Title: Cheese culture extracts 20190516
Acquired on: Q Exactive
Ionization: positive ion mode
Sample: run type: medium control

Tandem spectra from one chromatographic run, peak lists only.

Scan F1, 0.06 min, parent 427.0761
321.0499 25
291.0393 15
279.0390 52
261.0281 100
243.0182 23
237.0293 19
219.0181 24
201.0071 34
189.0072 25
170.9963 16

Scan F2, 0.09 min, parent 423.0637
366.1105 6
365.1050 100
256.0287 6
203.0533 40
185.0422 30
169.9745 6
75.9535 5

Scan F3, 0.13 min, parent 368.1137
368.1136 78
324.3364 14
205.0571 100
204.0561 39
203.0530 90
187.0469 29
186.0457 27
185.0420 68
128.9983 12
51.0743 10

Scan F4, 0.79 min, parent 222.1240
222.1261 100
192.1111 6
178.1230 16
178.0985 6
135.0434 6
119.0492 18
58.0657 14

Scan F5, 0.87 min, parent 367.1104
367.1110 92
205.0573 36
204.0564 72
203.0527 100
187.0463 14
186.0456 37
185.0423 41

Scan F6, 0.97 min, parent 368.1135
368.1151 71
206.0609 18
205.0574 100
204.0555 22
203.0527 89
187.0464 41
186.0455 17
185.0425 45
74.0259 11
53.9382 11

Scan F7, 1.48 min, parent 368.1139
368.1131 53
205.0573 84
204.0565 28
203.0529 100
187.0471 29
186.0465 12
185.0426 38
126.9664 11
72.9613 8
63.0865 10

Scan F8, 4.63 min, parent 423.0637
366.1102 5
365.1056 100
203.0528 39
185.0423 18

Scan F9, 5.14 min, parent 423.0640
365.1060 100
203.0527 43
185.0422 19

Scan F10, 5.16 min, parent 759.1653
441.0919 36
417.0478 45
399.0827 14
381.0711 17
321.0505 30
279.0395 30
261.0284 100
243.0184 17
201.0076 16
170.9963 17

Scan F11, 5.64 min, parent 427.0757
321.0482 27
291.0390 16
279.0390 46
261.0284 100
243.0181 20
237.0284 15
219.0174 29
201.0068 35
189.0075 27
170.9964 22

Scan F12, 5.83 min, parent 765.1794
423.0647 7
366.1099 5
365.1061 100
203.0527 14
185.0434 13

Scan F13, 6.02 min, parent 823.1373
666.2781 6
430.6714 6
366.1079 8
365.1060 100
203.0532 23
185.0421 11
160.8750 5
99.9169 5

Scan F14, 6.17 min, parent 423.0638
365.1060 100
342.2710 5
203.0528 47
185.0421 21

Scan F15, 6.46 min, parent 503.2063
503.2053 100
320.1481 6
179.9482 6
89.0598 11

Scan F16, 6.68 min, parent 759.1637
441.0905 41
417.0481 60
321.0504 42
291.0392 21
279.0380 42
261.0284 100
243.0182 18
201.0071 18
189.0071 15
170.9964 20

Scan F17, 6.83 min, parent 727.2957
643.1652 6
498.7311 7
408.4031 6
385.1798 41
365.1478 9
365.1064 100
338.3719 6
297.7180 6
203.0525 30
185.0428 20

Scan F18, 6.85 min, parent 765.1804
423.0641 11
366.1104 8
365.1058 100
203.0529 14
185.0424 6

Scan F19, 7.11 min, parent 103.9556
62.9296 100
60.0814 5
58.0657 39

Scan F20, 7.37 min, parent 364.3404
203.0528 100
185.0423 47

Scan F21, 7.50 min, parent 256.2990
256.3003 100
81.0704 5
60.0814 8
57.0704 5

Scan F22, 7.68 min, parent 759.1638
441.0928 29
417.0473 41
399.0806 15
321.0502 32
291.0393 16
279.0394 35
261.0286 100
243.0181 15
219.0174 14
170.9965 23

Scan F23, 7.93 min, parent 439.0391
423.0772 5
381.0805 14
365.1060 46
209.8182 4
203.0532 9
185.0421 7
96.9219 100
81.0700 5

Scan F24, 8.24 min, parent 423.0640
366.1090 7
365.1060 100
203.0528 44
185.0423 21

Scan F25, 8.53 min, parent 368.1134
368.1136 59
206.0601 10
205.0573 100
204.0561 39
203.0526 78
188.0496 5
187.0466 33
186.0458 17
185.0422 44

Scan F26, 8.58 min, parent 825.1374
367.1140 6
366.1106 19
365.1057 100
266.7590 4
203.0524 16
185.0422 6

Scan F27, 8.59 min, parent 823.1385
366.1099 7
365.1058 100
203.0530 13
185.0423 11

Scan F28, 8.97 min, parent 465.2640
465.2649 100
254.1539 9
211.1103 14
210.1033 17
203.0523 9
134.0714 7
95.0857 9
95.0493 8
91.0543 8
71.0858 7

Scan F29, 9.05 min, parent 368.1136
368.1139 57
206.0613 12
205.0574 100
204.0564 49
203.0527 88
188.0502 6
187.0468 45
186.0458 17
185.0423 51

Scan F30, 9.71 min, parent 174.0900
174.0903 100
151.9400 16
149.9401 11
133.0634 34
92.0370 16
70.9929 5
65.0533 6
51.9264 6

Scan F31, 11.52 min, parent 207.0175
184.0016 16
165.9909 8
156.9912 9
133.9747 53
116.9726 5
115.9642 100

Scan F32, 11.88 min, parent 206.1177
184.0018 22
165.9909 7
156.9908 10
154.9904 5
133.9747 49
131.9743 16
116.9719 4
115.9641 100
113.9638 24
80.9481 8
